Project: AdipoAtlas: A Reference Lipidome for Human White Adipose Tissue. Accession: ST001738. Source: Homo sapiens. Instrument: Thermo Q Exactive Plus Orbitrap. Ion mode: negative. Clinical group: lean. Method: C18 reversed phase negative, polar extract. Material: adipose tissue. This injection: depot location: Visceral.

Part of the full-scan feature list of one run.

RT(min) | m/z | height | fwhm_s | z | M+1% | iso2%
27.46 | 656.885 | 5.5e5 | 160 | 1 | 11 | -
27.46 | 129.976 | 3.6e5 | 355 | - | - | -
27.46 | 724.872 | 2.9e5 | 160 | - | - | -
27.46 | 566.903 | 2.4e5 | 35 | 1 | 19 | 17
27.46 | 536.884 | 2.3e5 | 161 | - | - | -
27.46 | 604.871 | 1.9e5 | 159 | 1 | 11 | -
27.46 | 714.843 | 1.3e5 | 159 | 1 | 15 | -
27.46 | 672.859 | 1.2e5 | 15 | - | - | -
27.46 | 854.830 | 9.6e4 | 7 | 1 | 21 | -
27.46 | 263.877 | 9.4e4 | 151 | - | - | -
27.46 | 333.898 | 8.8e4 | 136 | - | - | -
27.46 | 402.885 | 7.9e4 | 75 | 1 | 41 | -
27.46 | 922.817 | 7.6e4 | 5 | - | - | -
27.46 | 702.878 | 7.4e4 | 6 | - | - | -
27.46 | 401.885 | 7.1e4 | 113 | - | - | -
27.46 | 708.826 | 6.8e4 | 66 | - | - | -
27.46 | 370.886 | 6.2e4 | 84 | - | - | -
27.46 | 808.834 | 6.2e4 | 4 | - | - | -
27.46 | 265.875 | 6.0e4 | 123 | - | - | -
27.46 | 928.834 | 5.8e4 | 10 | - | - | -
27.46 | 776.814 | 5.3e4 | 16 | - | - | -
27.46 | 432.925 | 5.1e4 | 6 | - | - | -
27.46 | 990.804 | 4.8e4 | 7 | - | - | -
27.46 | 986.792 | 3.5e4 | 5 | - | - | -
27.46 | 876.821 | 3.4e4 | 6 | - | - | -
27.47 | 650.868 | 3.9e5 | 44 | 1 | 13 | 6
27.47 | 718.855 | 2.4e5 | 37 | 1 | 18 | 9
27.47 | 468.896 | 2.2e5 | 161 | 1 | 8 | -
27.47 | 786.843 | 1.6e5 | 7 | 1 | 22 | -
27.47 | 634.890 | 1.3e5 | 16 | 1 | 20 | -
27.47 | 332.922 | 1.2e5 | 250 | - | - | -
27.47 | 740.846 | 7.3e4 | 7 | - | - | -
27.47 | 250.964 | 6.8e4 | 327 | - | - | -
27.47 | 506.861 | 5.6e4 | 60 | - | - | -
27.47 | 802.817 | 4.8e4 | 5 | - | - | -
27.47 | 866.803 | 3.6e4 | 6 | - | - | -
27.47 | 406.880 | 3.6e4 | 16 | - | - | -
27.47 | 516.897 | 3.4e4 | 11 | - | - | -
27.48 | 594.854 | 7.1e4 | 10 | - | - | -
27.48 | 770.865 | 4.1e4 | 7 | - | - | -
27.48 | 328.904 | 3.8e4 | 6 | - | - | -
27.48 | 928.772 | 3.5e4 | 5 | - | - | -
27.48 | 730.830 | 3.4e4 | 7 | - | - | -
27.48 | 498.915 | 2.2e5 | 161 | 1 | 22 | -
27.48 | 128.959 | 7.0e4 | 5 | - | - | -
27.48 | 734.829 | 6.9e4 | 5 | - | - | -
27.48 | 404.882 | 4.7e4 | 94 | - | - | -
27.48 | 335.896 | 4.2e4 | 30 | - | - | -
27.49 | 430.928 | 3.6e5 | 25 | 1 | 17 | -
27.49 | 352.912 | 1.3e5 | 157 | - | - | -
27.49 | 390.892 | 1.3e5 | 7 | - | - | -
27.49 | 400.909 | 1.3e5 | 201 | - | - | -
27.49 | 458.879 | 1.2e5 | 9 | - | - | -
27.49 | 526.866 | 1.0e5 | 22 | - | - | -
27.49 | 666.842 | 8.4e4 | 5 | - | - | -
27.49 | 515.896 | 8.2e4 | 31 | - | - | -
27.49 | 662.842 | 5.9e4 | 7 | - | - | -
27.49 | 354.909 | 5.6e4 | 161 | - | - | -
27.49 | 848.813 | 5.0e4 | 5 | - | - | -
27.49 | 860.787 | 4.2e4 | 4 | - | - | -
27.49 | 340.946 | 3.5e4 | 4 | - | - | -
27.50 | 294.953 | 1.0e6 | 6 | 1 | 12 | 13
27.50 | 159.979 | 4.7e5 | 5 | 1 | 12 | -
27.50 | 114.989 | 3.5e5 | 6 | 1 | 11 | 14
27.50 | 130.983 | 2.7e5 | 6 | 1 | 14 | 19
27.50 | 254.917 | 2.5e5 | 8 | - | - | -
27.50 | 186.929 | 2.1e5 | 6 | - | - | -
27.50 | 227.967 | 2.1e5 | 6 | 1 | 18 | -
27.50 | 322.904 | 1.7e5 | 163 | - | - | -
27.50 | 530.867 | 1.5e5 | 5 | - | - | -
27.50 | 598.855 | 1.3e5 | 6 | - | - | -
27.50 | 628.874 | 1.2e5 | 5 | 1 | 26 | -
27.50 | 164.947 | 9.5e4 | 7 | - | - | -
27.50 | 696.861 | 7.7e4 | 5 | - | - | -
27.50 | 724.813 | 7.2e4 | 4 | - | - | -
27.50 | 656.824 | 6.7e4 | 4 | - | - | -
27.50 | 284.924 | 6.4e4 | 141 | - | - | -
27.50 | 363.774 | 5.3e4 | 4 | - | - | -
27.50 | 792.800 | 5.3e4 | 5 | - | - | -
27.50 | 396.891 | 4.8e4 | 57 | - | - | -
27.50 | 764.848 | 4.5e4 | 2 | - | - | -
27.50 | 476.921 | 4.3e4 | 4 | - | - | -
27.50 | 436.884 | 3.8e4 | 3 | - | - | -
27.50 | 288.900 | 3.7e4 | 30 | - | - | -
27.50 | 379.931 | 3.7e4 | 11 | - | - | -
27.50 | 286.922 | 3.5e4 | 39 | - | - | -
27.51 | 446.906 | 9.2e5 | 79 | 1 | 9 | -
27.51 | 136.862 | 3.7e5 | 13 | - | - | -
27.51 | 492.899 | 2.8e5 | 4 | 1 | 17 | 13
27.51 | 560.886 | 1.9e5 | 4 | 1 | 20 | -
27.51 | 368.889 | 1.7e5 | 118 | - | - | -
27.51 | 520.849 | 1.2e5 | 4 | - | - | -
27.51 | 462.880 | 1.2e5 | 5 | - | - | -
27.51 | 394.892 | 1.1e5 | 5 | - | - | -
27.51 | 300.902 | 1.1e5 | 94 | - | - | -
27.51 | 588.837 | 1.0e5 | 3 | - | - | -
27.51 | 216.937 | 8.9e4 | 65 | - | - | -
27.51 | 780.826 | 7.7e4 | 6 | - | - | -
27.51 | 408.934 | 6.4e4 | 4 | - | - | -
27.51 | 218.934 | 4.8e4 | 5 | - | - | -
27.51 | 300.909 | 4.5e4 | 3 | - | - | -
27.51 | 361.776 | 4.4e4 | 4 | - | - | -
27.51 | 498.855 | 4.3e4 | 3 | - | - | -
27.51 | 382.911 | 4.3e4 | 14 | - | - | -
27.51 | 356.888 | 3.7e4 | 81 | - | - | -
27.51 | 243.956 | 3.4e4 | 6 | - | - | -
27.51 | 314.924 | 3.4e4 | 5 | - | - | -
27.52 | 576.864 | 6.9e5 | 3 | 1 | 9 | -
27.52 | 424.911 | 3.8e5 | 4 | 1 | 14 | 14
27.52 | 644.851 | 3.1e5 | 4 | 1 | 13 | -
27.52 | 316.887 | 2.3e5 | 5 | - | - | -
27.52 | 384.875 | 1.7e5 | 4 | - | - | -
27.52 | 712.838 | 1.5e5 | 4 | - | - | -
27.52 | 452.862 | 1.3e5 | 4 | - | - | -
27.52 | 650.808 | 1.2e5 | 3 | - | - | -
27.52 | 592.838 | 1.1e5 | 3 | - | - | -
27.52 | 718.795 | 9.3e4 | 3 | - | - | -
27.52 | 148.950 | 8.4e4 | 54 | - | - | -
27.52 | 660.825 | 8.1e4 | 3 | - | - | -
27.52 | 690.844 | 8.0e4 | 3 | - | - | -
27.52 | 566.834 | 7.1e4 | 4 | - | - | -
27.52 | 786.783 | 6.3e4 | 2 | - | - | -
27.52 | 842.796 | 6.1e4 | 2 | - | - | -
27.52 | 167.837 | 5.1e4 | 4 | - | - | -
27.52 | 175.969 | 5.0e4 | 5 | - | - | -
27.52 | 164.928 | 4.7e4 | 4 | - | - | -
27.52 | 728.812 | 4.4e4 | 3 | - | - | -
27.52 | 758.831 | 4.2e4 | 5 | - | - | -
27.52 | 854.771 | 4.2e4 | 2 | - | - | -
27.52 | 259.933 | 4.0e4 | 7 | - | - | -
27.52 | 302.899 | 4.0e4 | 33 | - | - | -
27.52 | 326.905 | 3.9e4 | 6 | - | - | -
27.52 | 580.856 | 3.8e4 | 2 | - | - | -
27.53 | 236.759 | 9.5e5 | 4 | - | - | -
27.53 | 138.860 | 3.9e5 | 6 | - | - | -
27.53 | 582.820 | 1.6e5 | 3 | - | - | -
27.53 | 774.808 | 9.6e4 | 3 | - | - | -
27.53 | 134.875 | 7.6e4 | 4 | - | - | -
27.53 | 498.847 | 7.3e4 | 4 | - | - | -
27.53 | 780.765 | 5.5e4 | 4 | - | - | -
27.53 | 430.867 | 5.4e4 | 3 | - | - | -
27.53 | 848.753 | 5.0e4 | 2 | - | - | -
27.53 | 170.833 | 4.4e4 | 4 | - | - | -
27.53 | 512.869 | 4.3e4 | 4 | - | - | -
27.54 | 146.961 | 1.0e6 | 4 | - | - | -
27.54 | 508.876 | 9.6e5 | 4 | 1 | 9 | -
27.54 | 272.959 | 4.4e5 | 4 | 1 | 19 | 25
27.54 | 356.924 | 3.8e5 | 5 | 1 | 13 | 14
27.54 | 554.869 | 2.9e5 | 4 | 1 | 18 | 14
27.54 | 706.821 | 2.4e5 | 4 | 1 | 14 | -
27.54 | 514.832 | 1.8e5 | 4 | - | - | -
27.54 | 238.757 | 1.8e5 | 5 | - | - | -
27.54 | 712.778 | 1.4e5 | 3 | - | - | -
27.54 | 622.856 | 1.4e5 | 4 | - | - | -
27.54 | 524.850 | 1.1e5 | 5 | - | - | -
27.54 | 836.779 | 8.7e4 | 4 | - | - | -
27.54 | 430.860 | 7.8e4 | 4 | - | - | -
27.54 | 560.827 | 6.6e4 | 3 | - | - | -
27.54 | 722.795 | 6.0e4 | 4 | - | - | -
27.54 | 246.936 | 5.6e4 | 10 | - | - | -
27.54 | 904.766 | 5.5e4 | 3 | - | - | -
27.54 | 221.800 | 5.1e4 | 5 | - | - | -
27.54 | 218.982 | 4.7e4 | 8 | - | - | -
27.54 | 362.880 | 4.6e4 | 3 | - | - | -
27.54 | 634.822 | 4.4e4 | 8 | - | - | -
27.54 | 520.789 | 3.9e4 | 3 | - | - | -
27.54 | 910.724 | 3.9e4 | 4 | - | - | -
27.55 | 570.847 | 1.1e6 | 6 | 1 | 11 | -
27.55 | 638.834 | 5.5e5 | 5 | 1 | 13 | -
27.55 | 330.662 | 3.6e5 | 5 | - | - | -
27.55 | 576.803 | 3.4e5 | 6 | 1 | 8 | -
27.55 | 332.660 | 3.3e5 | 6 | - | - | -
27.55 | 248.900 | 3.3e5 | 10 | - | - | -
27.55 | 486.882 | 3.1e5 | 5 | 1 | 17 | 14
27.55 | 446.845 | 2.4e5 | 5 | - | - | -
27.55 | 289.937 | 2.0e5 | 6 | 1 | 23 | -
27.55 | 768.792 | 1.9e5 | 5 | - | - | -
27.55 | 644.791 | 1.8e5 | 4 | - | - | -
27.55 | 456.863 | 1.2e5 | 6 | - | - | -
27.55 | 774.748 | 1.1e5 | 5 | - | - | -
27.55 | 278.907 | 1.1e5 | 4 | - | - | -
27.55 | 444.882 | 9.2e4 | 5 | - | - | -
27.55 | 654.808 | 8.7e4 | 4 | - | - | -
27.55 | 684.827 | 8.0e4 | 4 | - | - | -
27.55 | 842.735 | 6.4e4 | 5 | - | - | -
27.55 | 305.926 | 6.2e4 | 6 | - | - | -
27.55 | 972.693 | 5.3e4 | 4 | - | - | -
27.55 | 560.817 | 5.3e4 | 5 | - | - | -
27.55 | 280.905 | 5.0e4 | 5 | - | - | -
27.55 | 292.929 | 4.8e4 | 7 | - | - | -
27.55 | 390.874 | 4.7e4 | 6 | - | - | -
27.55 | 402.917 | 4.5e4 | 5 | - | - | -
27.55 | 752.814 | 4.1e4 | 4 | - | - | -
27.55 | 140.898 | 3.9e4 | 6 | - | - | -
27.55 | 322.844 | 3.7e4 | 2 | - | - | -
27.55 | 1102.650 | 3.6e4 | 5 | - | - | -
27.55 | 223.798 | 3.4e4 | 16 | - | - | -
27.55 | 650.747 | 3.4e4 | 6 | - | - | -
27.55 | 100.904 | 8.7e5 | 36 | - | - | -
27.55 | 378.858 | 3.0e5 | 11 | - | - | -
27.55 | 334.658 | 2.3e5 | 5 | - | - | -
27.55 | 328.665 | 1.6e5 | 5 | - | - | -
27.55 | 706.761 | 1.5e5 | 8 | - | - | -
27.55 | 321.904 | 1.2e5 | 12 | - | - | -
27.55 | 376.894 | 1.0e5 | 7 | - | - | -
27.55 | 574.839 | 8.5e4 | 6 | - | - | -
27.55 | 336.655 | 8.1e4 | 5 | - | - | -
27.55 | 166.924 | 7.8e4 | 7 | - | - | -
27.55 | 898.750 | 7.6e4 | 5 | - | - | -
27.55 | 904.706 | 5.7e4 | 6 | - | - | -
27.55 | 492.830 | 5.6e4 | 8 | - | - | -
27.55 | 492.838 | 5.3e4 | 6 | - | - | -
27.55 | 622.796 | 4.8e4 | 4 | - | - | -
27.55 | 192.929 | 4.6e4 | 15 | - | - | -
27.55 | 424.851 | 4.4e4 | 9 | - | - | -
27.55 | 520.832 | 4.3e4 | 8 | - | - | -
27.55 | 348.940 | 4.2e4 | 9 | - | - | -
27.55 | 704.797 | 4.2e4 | 4 | - | - | -
27.55 | 966.736 | 3.9e4 | 4 | - | - | -
27.55 | 712.717 | 3.7e4 | 8 | - | - | -
27.56 | 586.821 | 1.3e5 | 6 | - | - | -
27.56 | 506.852 | 1.1e5 | 7 | - | - | -
27.56 | 362.872 | 6.3e4 | 6 | - | - | -
27.56 | 582.759 | 5.0e4 | 10 | - | - | -
27.56 | 294.892 | 4.3e4 | 6 | - | - | -
27.56 | 334.893 | 3.8e4 | 5 | - | - | -
27.57 | 632.817 | 7.8e5 | 8 | 1 | 12 | -
27.57 | 128.883 | 4.0e5 | 3 | - | - | -
27.57 | 700.804 | 3.9e5 | 8 | 1 | 16 | -
27.57 | 418.894 | 3.7e5 | 8 | 1 | 13 | 15
27.57 | 508.815 | 3.1e5 | 10 | 1 | 9 | -
27.57 | 202.798 | 2.6e5 | 3 | - | - | -
27.57 | 638.774 | 2.2e5 | 9 | - | - | -
27.57 | 294.885 | 2.0e5 | 8 | - | - | -
27.57 | 830.763 | 2.0e5 | 7 | - | - | -
27.57 | 342.689 | 2.0e5 | 19 | - | - | -
27.57 | 616.840 | 1.5e5 | 6 | 1 | 26 | -
27.57 | 836.719 | 1.2e5 | 7 | - | - | -
27.57 | 187.839 | 1.1e5 | 15 | - | - | -
27.57 | 548.852 | 1.0e5 | 8 | 1 | 30 | -
27.57 | 518.833 | 9.5e4 | 10 | - | - | -
27.57 | 210.884 | 9.2e4 | 53 | - | - | -
27.57 | 296.882 | 7.2e4 | 7 | - | - | -
27.57 | 396.863 | 5.7e4 | 9 | - | - | -
27.57 | 731.789 | 5.7e4 | 5 | - | - | -
27.57 | 1034.664 | 5.7e4 | 7 | - | - | -
27.57 | 716.779 | 5.5e4 | 7 | - | - | -
27.57 | 680.772 | 5.1e4 | 8 | - | - | -
27.57 | 765.783 | 4.4e4 | 4 | - | - | -
27.57 | 1028.707 | 4.1e4 | 4 | - | - | -
27.57 | 644.730 | 3.8e4 | 10 | - | - | -
27.57 | 588.819 | 3.4e4 | 6 | - | - | -
27.58 | 100.905 | 1.2e6 | 36 | - | - | -
27.58 | 200.800 | 1.2e6 | 15 | - | - | -
27.58 | 242.793 | 4.8e5 | 16 | - | - | -
27.58 | 240.795 | 4.0e5 | 19 | - | - | -
27.58 | 142.896 | 4.0e5 | 8 | - | - | -
27.58 | 244.790 | 2.9e5 | 12 | - | - | -
27.58 | 296.701 | 2.3e5 | 23 | - | - | -
27.58 | 144.895 | 1.7e5 | 60 | - | - | -
27.58 | 294.703 | 1.3e5 | 19 | - | - | -
27.58 | 338.693 | 1.2e5 | 13 | - | - | -
27.58 | 300.697 | 1.1e5 | 12 | - | - | -
27.58 | 189.838 | 9.6e4 | 12 | - | - | -
27.58 | 322.887 | 8.8e4 | 12 | - | - | -
27.58 | 246.788 | 7.7e4 | 10 | - | - | -
27.58 | 966.676 | 5.4e4 | 8 | - | - | -
27.58 | 150.954 | 3.8e4 | 12 | - | - | -
27.58 | 346.684 | 3.8e4 | 12 | - | - | -
27.58 | 616.803 | 3.5e4 | 8 | - | - | -
27.58 | 799.747 | 3.4e4 | 3 | - | - | -
27.59 | 172.873 | 6.2e5 | 3 | - | - | -
27.59 | 102.902 | 5.2e5 | 9 | - | - | -
27.59 | 216.863 | 3.6e5 | 3 | - | - | -
27.59 | 298.699 | 2.0e5 | 18 | - | - | -
27.59 | 144.893 | 1.4e5 | 54 | - | - | -
27.59 | 697.796 | 6.5e4 | 6 | - | - | -
27.59 | 898.689 | 6.2e4 | 8 | - | - | -
27.59 | 746.797 | 5.1e4 | 6 | - | - | -
27.59 | 1096.634 | 5.0e4 | 8 | - | - | -
27.59 | 870.702 | 4.9e4 | 7 | - | - | -
27.59 | 191.835 | 3.9e4 | 7 | - | - | -
27.59 | 796.768 | 3.6e4 | 4 | - | - | -
27.60 | 202.798 | 2.2e5 | 15 | - | - | -
27.60 | 576.742 | 4.1e4 | 8 | - | - | -
27.61 | 310.870 | 4.1e5 | 12 | - | - | -
27.61 | 308.907 | 3.2e5 | 10 | - | - | -
27.61 | 440.828 | 2.9e5 | 9 | - | - | -
27.61 | 762.775 | 2.5e5 | 8 | 1 | 17 | -
27.61 | 180.912 | 2.2e5 | 30 | - | - | -
27.61 | 892.733 | 1.1e5 | 8 | - | - | -
27.61 | 344.686 | 1.0e5 | 12 | - | - | -
27.61 | 323.884 | 7.3e4 | 10 | - | - | -
27.61 | 700.744 | 7.0e4 | 8 | - | - | -
27.61 | 514.772 | 6.7e4 | 7 | - | - | -
27.61 | 304.905 | 5.5e4 | 8 | - | - | -
27.61 | 1022.690 | 5.2e4 | 7 | - | - | -
27.61 | 324.882 | 4.8e4 | 9 | - | - | -
27.61 | 598.823 | 4.6e4 | 8 | - | - | -
27.61 | 570.816 | 4.3e4 | 4 | - | - | -
27.61 | 446.785 | 4.2e4 | 9 | - | - | -
27.61 | 550.814 | 4.0e4 | 12 | - | - | -
27.61 | 663.802 | 3.7e4 | 7 | - | - | -
27.61 | 252.822 | 2.7e5 | 20 | - | - | -
27.61 | 174.952 | 2.1e5 | 10 | - | - | -
27.61 | 130.966 | 1.4e5 | 11 | - | - | -
27.61 | 548.816 | 9.4e4 | 12 | - | - | -
27.61 | 678.774 | 8.0e4 | 11 | - | - | -
27.61 | 565.833 | 7.8e4 | 8 | - | - | -
27.61 | 312.903 | 7.3e4 | 14 | - | - | -
27.61 | 636.810 | 7.1e4 | 8 | - | - | -
27.61 | 960.720 | 6.0e4 | 7 | - | - | -
27.61 | 424.843 | 5.1e4 | 8 | - | - | -
27.61 | 452.844 | 4.8e4 | 10 | - | - | -
27.61 | 802.714 | 4.5e4 | 8 | - | - | -
27.61 | 594.812 | 4.2e4 | 12 | - | - | -
27.61 | 650.790 | 3.6e4 | 6 | - | - | -
27.61 | 174.881 | 3.6e4 | 5 | - | - | -
27.61 | 174.963 | 3.5e4 | 7 | - | - | -
27.61 | 212.882 | 3.5e4 | 6 | - | - | -
27.62 | 176.960 | 3.0e5 | 13 | - | - | -
27.62 | 768.731 | 1.2e5 | 8 | - | - | -
27.62 | 182.946 | 6.4e4 | 10 | - | - | -
27.62 | 204.796 | 5.0e4 | 14 | - | - | -
27.62 | 330.838 | 4.8e4 | 21 | - | - | -
27.62 | 243.856 | 3.8e4 | 12 | - | - | -
27.62 | 601.802 | 3.5e4 | 7 | - | - | -
27.62 | 793.760 | 3.4e4 | 3 | - | - | -
27.63 | 175.959 | 8.3e5 | 8 | - | - | -
27.63 | 178.949 | 5.5e5 | 13 | - | - | -
27.63 | 226.918 | 2.7e5 | 25 | - | - | -
27.63 | 694.788 | 2.2e5 | 7 | 1 | 15 | -
27.63 | 174.960 | 1.6e5 | 9 | - | - | -
27.63 | 197.868 | 1.4e5 | 15 | - | - | -
27.63 | 460.835 | 1.0e5 | 8 | 1 | 20 | 62
27.63 | 118.966 | 8.1e4 | 12 | - | - | -
27.63 | 648.791 | 4.4e4 | 8 | - | - | -
27.63 | 616.743 | 4.1e4 | 11 | - | - | -
27.63 | 808.732 | 4.0e4 | 10 | - | - | -
27.63 | 567.808 | 3.7e4 | 5 | - | - | -
27.64 | 564.830 | 7.3e5 | 8 | - | - | -
27.64 | 412.841 | 5.5e5 | 11 | 1 | 8 | 43
27.64 | 189.008 | 4.3e5 | 11 | 1 | 5 | -
27.64 | 610.786 | 2.5e5 | 10 | 1 | 14 | 58
27.64 | 153.878 | 2.2e5 | 13 | - | - | -
27.64 | 340.691 | 2.1e5 | 13 | - | - | -
27.64 | 570.786 | 2.1e5 | 8 | - | - | -
27.64 | 155.877 | 2.1e5 | 9 | - | - | -
27.64 | 480.828 | 1.7e5 | 13 | - | - | -
27.64 | 438.865 | 1.4e5 | 9 | - | - | -
27.64 | 672.757 | 1.3e5 | 7 | - | - | -
27.64 | 824.746 | 1.2e5 | 8 | 1 | 26 | -
27.64 | 212.827 | 8.3e4 | 21 | - | - | -
27.64 | 450.844 | 7.3e4 | 4 | - | - | -
27.64 | 568.822 | 6.6e4 | 8 | - | - | -
27.64 | 674.754 | 6.3e4 | 7 | - | - | -
27.64 | 436.868 | 5.9e4 | 8 | - | - | -
27.64 | 830.702 | 5.6e4 | 7 | - | - | -
27.64 | 177.952 | 5.3e4 | 9 | - | - | -
27.64 | 123.902 | 4.9e4 | 20 | - | - | -
27.64 | 278.880 | 4.3e4 | 31 | - | - | -
27.64 | 175.032 | 4.1e4 | 13 | - | - | -
27.64 | 318.851 | 4.0e4 | 14 | - | - | -
27.64 | 384.814 | 3.9e4 | 12 | - | - | -
27.64 | 212.882 | 3.8e4 | 5 | - | - | -
27.64 | 1028.646 | 3.8e4 | 6 | - | - | -
27.64 | 960.659 | 3.4e4 | 4 | - | - | -
27.65 | 542.799 | 3.4e5 | 8 | 1 | 10 | 53
27.65 | 174.953 | 1.7e5 | 12 | - | - | -
27.65 | 740.744 | 1.2e5 | 7 | - | - | -
27.65 | 199.866 | 1.2e5 | 15 | - | - | -
27.65 | 656.783 | 6.1e4 | 7 | - | - | -
27.65 | 528.822 | 5.8e4 | 10 | - | - | -
27.65 | 588.796 | 5.4e4 | 7 | - | - | -
27.65 | 174.880 | 4.5e4 | 11 | - | - | -
27.65 | 241.858 | 3.8e4 | 13 | - | - | -
27.65 | 302.694 | 3.8e4 | 18 | - | - | -
27.66 | 254.819 | 9.5e4 | 21 | - | - | -
27.66 | 482.826 | 7.1e4 | 13 | - | - | -
27.66 | 742.742 | 5.4e4 | 8 | - | - | -
27.66 | 157.875 | 4.2e4 | 15 | - | - | -
27.67 | 208.832 | 1.1e6 | 20 | - | - | -
27.67 | 206.972 | 7.6e5 | 12 | - | - | -
27.67 | 210.829 | 2.9e5 | 21 | - | - | -
27.67 | 166.841 | 2.6e5 | 16 | - | - | -
27.67 | 168.837 | 1.6e5 | 18 | - | - | -
27.67 | 221.025 | 8.9e4 | 18 | - | - | -
27.67 | 418.798 | 8.7e4 | 12 | - | - | -
27.67 | 548.755 | 6.7e4 | 8 | - | - | -
27.67 | 370.849 | 3.4e4 | 8 | - | - | -
27.68 | 328.880 | 5.3e5 | 10 | - | - | -
27.68 | 238.893 | 3.4e5 | 19 | - | - | -
27.68 | 250.824 | 3.1e5 | 16 | - | - | -
27.68 | 330.877 | 2.9e5 | 10 | 1 | 16 | 65
27.68 | 249.978 | 1.3e5 | 18 | - | - | -
27.68 | 526.826 | 8.9e4 | 8 | - | - | -
27.68 | 368.851 | 7.6e4 | 8 | - | - | -
27.68 | 657.782 | 5.8e4 | 9 | 1 | 68 | -
27.68 | 486.785 | 5.5e4 | 16 | - | - | -
27.68 | 589.795 | 5.3e4 | 8 | - | - | -
